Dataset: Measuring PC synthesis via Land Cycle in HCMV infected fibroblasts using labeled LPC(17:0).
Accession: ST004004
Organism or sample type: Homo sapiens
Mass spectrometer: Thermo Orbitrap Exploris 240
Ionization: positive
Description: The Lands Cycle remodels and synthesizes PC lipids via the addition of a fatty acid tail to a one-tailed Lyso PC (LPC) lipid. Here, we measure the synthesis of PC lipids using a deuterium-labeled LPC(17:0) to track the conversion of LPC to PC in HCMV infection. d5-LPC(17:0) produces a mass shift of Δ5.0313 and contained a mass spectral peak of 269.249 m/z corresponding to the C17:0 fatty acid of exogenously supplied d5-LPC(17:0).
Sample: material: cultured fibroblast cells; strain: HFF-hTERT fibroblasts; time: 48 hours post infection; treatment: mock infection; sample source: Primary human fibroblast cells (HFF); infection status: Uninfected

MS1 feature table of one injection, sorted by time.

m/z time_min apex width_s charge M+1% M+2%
696.5033 1.50 5.6e4 7 - - -
1282.2525 1.50 5.5e4 11 - - -
766.5409 1.50 5.3e4 8 - - -
941.4515 1.50 5.2e4 10 - - -
767.5764 1.51 3.4e5 25 - - -
1303.1085 1.51 2.4e5 21 - - -
1305.1067 1.51 2.2e5 16 - - -
1300.1509 1.51 2.0e5 20 - - -
773.4933 1.51 2.0e5 23 - - -
1307.1056 1.51 1.6e5 18 - - -
1281.2889 1.51 1.4e5 15 - - -
783.4779 1.51 1.0e5 15 - - -
665.5272 1.51 9.6e4 8 - - -
754.4622 1.51 9.6e4 8 - - -
1275.3740 1.51 8.4e4 11 - - -
1295.6752 1.51 6.3e4 7 1 103 -
906.3487 1.51 5.6e4 6 - - -
774.5287 1.52 3.8e5 16 - - -
956.3183 1.52 3.4e5 25 - - -
770.5347 1.52 3.2e5 25 - - -
842.3980 1.52 2.7e5 18 1 17 64
372.7380 1.52 2.0e5 30 - - -
902.3535 1.52 2.0e5 22 - - -
1288.2430 1.52 1.8e5 15 - - -
768.5376 1.52 1.7e5 15 - - -
781.4454 1.52 1.6e5 12 - - -
955.3566 1.52 1.2e5 8 1 32 -
1287.2827 1.52 1.2e5 11 - - -
753.4636 1.52 1.1e5 8 - - -
370.7411 1.52 1.1e5 20 - - -
1136.1851 1.52 1.0e5 20 - - -
809.4258 1.52 8.8e4 11 - - -
751.4661 1.52 7.9e4 12 - - -
747.7548 1.52 7.5e4 14 - - -
943.4490 1.52 7.2e4 9 - - -
948.8855 1.52 6.8e4 10 - - -
782.9608 1.52 6.6e4 9 - - -
776.4911 1.52 6.4e4 10 - - -
749.7518 1.52 5.9e4 14 - - -
1030.3873 1.52 5.9e4 7 - - -
1266.4254 1.52 5.9e4 10 - - -
771.4964 1.52 5.6e4 12 - - -
667.5239 1.52 5.5e4 12 - - -
1215.1720 1.52 5.1e4 6 1 112 -
314.7795 1.52 5.1e4 28 - - -
762.2189 1.52 4.8e4 3 - - -
777.4871 1.53 5.2e5 26 - - -
779.4841 1.53 4.3e5 25 1 10 -
840.4011 1.53 3.2e5 21 - - -
1312.0580 1.53 2.6e5 21 - - -
608.5666 1.53 2.6e5 29 - - -
432.6936 1.53 2.5e5 30 - - -
1298.1525 1.53 2.4e5 19 - - -
668.5223 1.53 1.6e5 18 - - -
722.4868 1.53 1.5e5 21 - - -
1294.1577 1.53 1.5e5 12 - - -
1132.1913 1.53 1.5e5 23 - - -
1273.3773 1.53 1.3e5 10 - - -
610.5637 1.53 1.3e5 28 - - -
1134.1878 1.53 1.2e5 18 - - -
1012.2803 1.53 1.2e5 23 - - -
1297.1958 1.53 1.1e5 19 - - -
761.6602 1.53 1.1e5 8 - - -
1284.2489 1.53 1.0e5 16 - - -
1078.2266 1.53 1.0e5 11 - - -
1309.1029 1.53 9.6e4 13 - - -
1066.3190 1.53 9.4e4 7 1 59 -
813.4193 1.53 9.3e4 15 - - -
752.4648 1.53 9.3e4 9 - - -
1304.1441 1.53 8.7e4 23 - - -
258.8178 1.53 8.5e4 23 - - -
946.4075 1.53 7.8e4 15 - - -
955.8383 1.53 7.7e4 15 - - -
745.7580 1.53 7.6e4 16 - - -
544.6168 1.53 7.3e4 23 - - -
344.2280 1.53 7.1e4 20 - - -
748.7163 1.53 6.6e4 11 - - -
1059.3671 1.53 6.3e4 9 1 103 -
1059.8468 1.53 5.6e4 8 - - -
1036.8197 1.53 5.2e4 4 1 84 -
1333.0871 1.53 5.1e4 4 - - -
1261.4695 1.53 4.8e4 6 - - -
1308.0638 1.54 3.9e5 23 - - -
1306.0668 1.54 3.5e5 15 - - -
896.3630 1.54 2.1e5 21 - - -
1304.0705 1.54 2.0e5 24 - - -
662.5318 1.54 1.4e5 28 1 35 -
725.4826 1.54 1.1e5 13 - - -
894.3661 1.54 1.0e5 17 - - -
754.7075 1.54 1.0e5 16 - - -
1370.0179 1.54 9.6e4 17 - - -
947.4056 1.54 9.0e4 15 - - -
779.9648 1.54 8.0e4 13 - - -
773.5676 1.54 7.8e4 23 - - -
956.8367 1.54 7.7e4 13 - - -
299.0617 1.54 5.2e4 13 - - -
869.3809 1.54 5.1e4 11 - - -
900.3566 1.55 2.6e5 23 - - -
492.6493 1.55 1.9e5 26 - - -
726.4808 1.55 1.6e5 16 - - -
1289.2046 1.55 1.4e5 16 - - -
1368.0202 1.55 1.3e5 16 - - -
1366.0226 1.55 1.2e5 18 - - -
1364.0253 1.55 1.0e5 15 - - -
1076.2306 1.55 1.0e5 19 - - -
750.7136 1.55 9.9e4 11 - - -
1072.2354 1.55 9.4e4 12 - - -
1130.1939 1.55 9.2e4 21 - - -
949.8844 1.55 9.0e4 9 - - -
494.6464 1.55 8.6e4 28 - - -
520.3326 1.55 7.9e4 18 - - -
954.8392 1.55 7.9e4 14 - - -
1138.1818 1.55 7.9e4 10 - - -
986.2970 1.55 7.3e4 8 1 99 -
1061.8446 1.55 7.2e4 6 1 91 -
1250.1062 1.55 7.1e4 8 - - -
947.9246 1.55 6.9e4 8 - - -
1397.0008 1.55 5.7e4 5 - - -
616.5982 1.55 5.5e4 18 - - -
774.0114 1.55 4.8e4 11 - - -
1014.2772 1.56 2.2e5 19 - - -
1061.3640 1.56 1.0e5 7 - - -
1316.0517 1.56 9.5e4 20 - - -
217.1045 1.56 8.6e4 16 - - -
954.3585 1.56 8.2e4 17 - - -
1306.1382 1.56 7.8e4 9 - - -
1299.1895 1.56 7.2e4 19 - - -
951.8814 1.56 7.1e4 9 1 91 -
949.3667 1.56 6.8e4 4 - - -
957.3168 1.56 6.4e4 6 - - -
959.3141 1.56 6.1e4 13 - - -
436.6879 1.56 6.0e4 16 - - -
1268.4222 1.56 5.8e4 14 - - -
779.4500 1.56 5.6e4 13 - - -
868.3825 1.56 5.2e4 11 - - -
353.2224 1.57 4.6e5 21 - - -
666.5253 1.57 2.2e5 26 - - -
374.7351 1.57 1.9e5 29 - - -
1314.0535 1.57 1.6e5 16 - - -
1285.2855 1.57 1.5e5 12 - - -
755.6686 1.57 1.5e5 15 - - -
1020.2677 1.57 1.3e5 23 - - -
1294.6776 1.57 7.0e4 8 - - -
1065.3201 1.57 6.1e4 4 - - -
1657.8130 1.57 6.0e4 18 - - -
960.3122 1.58 2.9e5 20 - - -
1296.1550 1.58 1.9e5 16 - - -
552.6049 1.58 1.2e5 21 - - -
335.1060 1.58 1.2e5 17 - - -
432.2802 1.58 7.6e4 23 - - -
1311.0983 1.58 7.0e4 23 - - -
428.9459 1.58 7.0e4 32 - - -
870.3793 1.58 6.9e4 8 - - -
1284.3232 1.58 6.2e4 11 - - -
502.3011 1.58 5.5e4 17 - - -
1659.8093 1.58 5.3e4 8 - - -
274.2740 1.58 5.0e4 12 - - -
1292.2391 1.59 1.1e5 17 - - -
790.4305 1.59 1.0e5 17 - - -
1271.3796 1.59 8.9e4 13 - - -
846.3921 1.59 8.2e4 27 - - -
414.0371 1.59 7.5e4 18 - - -
506.0300 1.59 7.3e4 20 - - -
400.0214 1.59 6.3e4 13 - - -
755.4613 1.59 5.3e4 4 - - -
1301.1845 1.59 5.2e4 11 - - -
492.0142 1.59 5.1e4 7 - - -
1279.3696 1.59 5.1e4 6 - - -
742.5448 1.59 5.0e4 21 - - -
800.5048 1.60 7.3e4 18 - - -
1022.2656 1.60 6.4e4 23 - - -
1057.8881 1.60 5.6e4 12 - - -
906.3486 1.60 5.0e4 5 - - -
229.1336 1.60 4.8e4 13 - - -
469.1105 1.61 8.7e4 21 - - -
1287.2079 1.61 6.5e4 14 - - -
382.7671 1.61 4.9e4 5 - - -
723.4854 1.63 1.1e5 15 - - -
556.3115 1.63 7.7e4 16 - - -
790.4747 1.63 6.6e4 21 - - -
1128.1974 1.63 5.6e4 15 - - -
304.9267 1.65 1.7e5 24 - - -
952.3242 1.65 1.2e5 20 - - -
534.0611 1.65 9.1e4 18 - - -
520.0454 1.65 8.5e4 18 - - -
319.9419 1.65 7.4e4 19 - - -
226.9515 1.65 7.1e4 14 - - -
1292.1641 1.65 6.1e4 10 - - -
357.2830 1.65 5.8e4 17 - - -
453.3434 1.65 5.4e4 6 - - -
752.5731 1.65 5.4e4 13 - - -
626.6273 1.65 5.3e4 5 - - -
410.9354 1.66 1.8e5 27 - - -
520.1689 1.66 8.4e4 12 - - -
792.4715 1.66 6.1e4 26 - - -
273.1672 1.67 3.3e5 13 1 15 -
243.0159 1.67 1.0e5 23 - - -
359.0260 1.67 8.6e4 15 - - -
470.9020 1.67 7.3e4 15 - - -
465.0342 1.67 6.6e4 13 - - -
239.0890 1.67 6.4e4 17 - - -
331.2091 1.68 2.7e5 13 - - -
267.0327 1.68 2.1e5 17 - - -
474.0945 1.68 8.7e4 21 - - -
397.0106 1.68 8.1e4 26 - - -
476.3065 1.68 8.0e4 15 - - -
386.2902 1.68 7.4e4 13 - - -
271.0471 1.68 6.4e4 18 - - -
317.1739 1.68 5.5e4 7 - - -
356.2796 1.69 2.9e5 20 - - -
215.1253 1.69 2.9e5 15 - - -
350.9686 1.69 2.8e5 29 - - -
364.9843 1.69 2.2e5 26 - - -
411.0261 1.69 1.1e5 23 - - -
373.0415 1.69 1.0e5 23 - - -
798.4166 1.69 8.3e4 18 - - -
238.1413 1.69 6.4e4 20 - - -
684.5861 1.69 5.7e4 4 - - -
456.8865 1.69 5.6e4 21 - - -
516.9438 1.69 5.0e4 9 - - -
431.0949 1.70 2.0e5 18 - - -
367.1323 1.70 1.7e5 24 - - -
292.0013 1.70 8.9e4 20 - - -
796.4193 1.70 5.7e4 16 - - -
306.0167 1.71 1.1e5 24 - - -
382.9042 1.71 7.4e4 20 - - -
442.9615 1.71 7.0e4 22 - - -
381.1672 1.71 5.1e4 11 - - -
333.9576 1.72 9.3e4 24 - - -
229.0002 1.72 8.6e4 18 - - -
1485.9354 1.72 6.9e4 18 - - -
337.9525 1.72 6.5e4 27 - - -
308.9217 1.72 5.4e4 26 - - -
291.0018 1.73 5.0e5 27 - - -
318.9423 1.73 3.4e5 28 - - -
387.0571 1.73 2.2e5 20 - - -
248.9549 1.73 1.8e5 23 - - -
322.9373 1.73 1.6e5 24 - - -
370.2952 1.73 1.2e5 17 - - -
257.0315 1.73 9.5e4 17 - - -
309.1267 1.73 9.1e4 18 - - -
253.0171 1.73 8.9e4 15 - - -
351.9684 1.73 8.3e4 14 - - -
214.0241 1.73 7.3e4 30 - - -
626.0545 1.73 6.7e4 16 - - -
793.4615 1.73 6.5e4 17 - - -
800.4138 1.73 5.8e4 25 - - -
802.5041 1.73 5.6e4 20 - - -
320.9393 1.73 5.4e4 22 - - -
1271.3791 1.73 4.8e4 9 - - -
276.9862 1.74 4.4e5 28 - - -
203.0038 1.74 3.6e5 24 - - -
596.2002 1.74 3.1e5 12 1 45 -
232.0345 1.74 2.2e5 24 1 19 -
201.0245 1.74 2.2e5 23 - - -
227.0401 1.74 2.1e5 23 - - -
309.2272 1.74 1.7e5 20 - - -
354.2257 1.74 1.3e5 21 - - -
233.0784 1.74 1.2e5 16 - - -
488.1101 1.74 1.1e5 11 - - -
485.0085 1.74 1.0e5 27 - - -
548.0768 1.74 9.3e4 15 - - -
484.9177 1.74 9.1e4 16 - - -
382.9949 1.74 8.6e4 20 - - -
286.9582 1.74 8.1e4 12 - - -
442.0683 1.74 7.7e4 16 - - -
432.0981 1.74 7.1e4 14 - - -
243.1203 1.74 6.7e4 17 - - -
257.0996 1.74 6.6e4 24 - - -
428.0528 1.74 6.4e4 20 - - -
246.9756 1.74 5.8e4 27 - - -
283.1751 1.74 5.6e4 25 - - -
315.1778 1.74 5.1e4 7 - - -
215.0402 1.75 1.5e5 18 - - -
246.0501 1.75 1.2e5 16 - - -
720.4899 1.75 1.0e5 23 - - -
247.0476 1.75 8.7e4 11 - - -
241.1047 1.75 8.0e4 23 - - -
451.0187 1.75 7.6e4 5 - - -
210.1101 1.75 7.4e4 17 - - -
353.1166 1.75 7.0e4 24 - - -
368.9791 1.75 6.9e4 23 - - -
257.1360 1.75 6.6e4 12 - - -
479.0499 1.75 6.3e4 20 - - -
640.0700 1.75 5.4e4 21 - - -
332.9580 1.76 3.9e5 30 - - -
262.9705 1.76 2.8e5 26 - - -
424.9510 1.76 1.7e5 25 1 26 -
470.9928 1.76 1.1e5 16 - - -
292.9988 1.76 7.5e4 16 - - -
381.1886 1.76 7.0e4 11 - - -
239.1254 1.76 6.7e4 16 - - -
227.1253 1.76 6.7e4 14 - - -
530.9596 1.76 6.5e4 3 - - -
342.1911 1.76 6.1e4 17 - - -
368.2724 1.76 5.1e4 8 - - -
255.1203 1.76 4.9e4 8 - - -
266.1726 1.77 4.0e5 15 1 14 -
226.1801 1.77 4.0e5 17 1 17 -
295.0639 1.77 3.8e5 14 - - -
447.2929 1.77 3.6e5 9 1 35 -
336.9529 1.77 2.8e5 25 - - -
281.0482 1.77 2.3e5 20 - - -
261.1097 1.77 2.2e5 12 - - -
379.0000 1.77 1.7e5 25 - - -
389.2509 1.77 1.4e5 13 - - -
393.0156 1.77 1.4e5 26 - - -
218.0189 1.77 1.3e5 22 - - -
396.9198 1.77 1.3e5 27 - - -
271.0788 1.77 1.1e5 22 - - -
321.0300 1.77 9.8e4 24 - - -
456.9772 1.77 9.4e4 25 - - -
499.0241 1.77 9.2e4 25 - - -
216.9227 1.77 8.2e4 30 - - -
414.9303 1.77 7.9e4 16 - - -
207.1017 1.77 7.9e4 23 - - -
277.9857 1.77 7.3e4 15 - - -
486.3636 1.77 7.2e4 23 - - -
263.9700 1.77 6.2e4 15 - - -
413.2663 1.77 6.2e4 26 - - -
211.0940 1.77 6.1e4 18 - - -
1481.9404 1.77 5.8e4 4 - - -
365.0914 1.77 5.0e4 14 - - -
384.2957 1.78 2.0e5 18 - - -
320.0324 1.78 1.3e5 20 - - -
229.1410 1.78 8.0e4 13 - - -
259.0663 1.78 6.9e4 25 - - -
404.2070 1.78 5.6e4 13 - - -
323.9368 1.78 5.0e4 11 - - -
425.3109 1.79 2.9e5 25 - - -
367.2691 1.79 2.1e5 21 - - -
307.0143 1.79 9.0e4 19 - - -
1284.2493 1.79 6.4e4 11 - - -
278.9831 1.79 5.2e4 26 - - -
309.0796 1.80 1.4e5 16 - - -
232.9600 1.80 6.8e4 16 - - -
284.9612 1.80 6.4e4 19 - - -
654.0859 1.80 5.8e4 19 - - -
352.9657 1.80 5.6e4 4 - - -
429.2484 1.80 5.4e4 17 - - -
425.0419 1.81 1.1e5 24 - - -
452.9823 1.81 6.2e4 25 - - -
796.4197 1.81 6.0e4 11 - - -
346.9737 1.82 2.9e5 30 - - -
343.1155 1.82 1.3e5 10 - - -
438.9667 1.82 9.0e4 30 - - -
594.1187 1.82 7.0e4 16 - - -
495.1262 1.82 6.9e4 14 - - -
762.2198 1.82 6.7e4 15 - - -
334.9550 1.82 6.7e4 22 - - -
790.4305 1.82 5.1e4 3 - - -
348.0643 1.83 1.1e5 30 - - -
451.2302 1.83 1.1e5 17 - - -
225.1097 1.83 9.8e4 12 - - -
252.1570 1.83 7.9e4 18 - - -
426.3144 1.83 6.8e4 9 - - -
217.1071 1.84 8.3e4 7 - - -
562.0925 1.84 6.8e4 21 - - -
290.9111 1.84 5.1e4 22 - - -
530.9594 1.84 4.8e4 6 - - -
305.1595 1.86 2.0e5 13 - - -
415.0883 1.86 1.3e5 14 - - -
452.1034 1.86 1.1e5 25 - - -
401.0728 1.86 9.1e4 14 - - -
407.0313 1.86 8.1e4 16 - - -
435.2355 1.86 6.3e4 13 - - -
387.1803 1.86 6.3e4 6 - - -
513.0397 1.86 5.8e4 23 - - -
483.3528 1.87 2.4e5 30 - - -
505.3347 1.87 1.8e5 8 1 30 -
349.1233 1.87 1.5e5 23 - - -
259.1539 1.87 8.7e4 10 - - -
478.3163 1.87 5.1e4 14 - - -
309.1312 1.89 7.9e4 13 - - -
223.1304 1.89 5.4e4 19 - - -
507.0812 1.89 4.8e4 13 - - -
446.1446 1.90 4.0e5 24 1 30 -
451.0999 1.90 3.2e5 28 - - -
440.2122 1.90 1.0e5 9 - - -
219.0162 1.90 1.0e5 24 - - -
259.1692 1.90 9.9e4 23 - - -
247.1071 1.90 9.2e4 8 - - -
243.0758 1.90 9.1e4 8 - - -
439.0575 1.90 8.2e4 22 - - -
329.1466 1.90 7.5e4 12 - - -
521.0968 1.90 6.8e4 5 - - -
215.0214 1.90 6.4e4 15 - - -
347.9735 1.90 6.1e4 23 - - -
490.1709 1.90 5.2e4 25 - - -
516.1415 1.91 1.0e5 10 - - -
502.1259 1.91 7.8e4 22 - - -
493.0656 1.91 6.1e4 18 - - -
823.3152 1.91 6.0e4 15 - - -
274.2740 1.92 4.4e5 4 1 16 -
323.0954 1.92 1.4e5 12 - - -
1070.2133 1.92 9.9e4 8 - - -
359.2058 1.92 8.7e4 20 - - -
254.2115 1.92 6.5e4 5 - - -
502.2435 1.92 5.6e4 3 - - -
209.1535 1.92 5.5e4 18 - - -
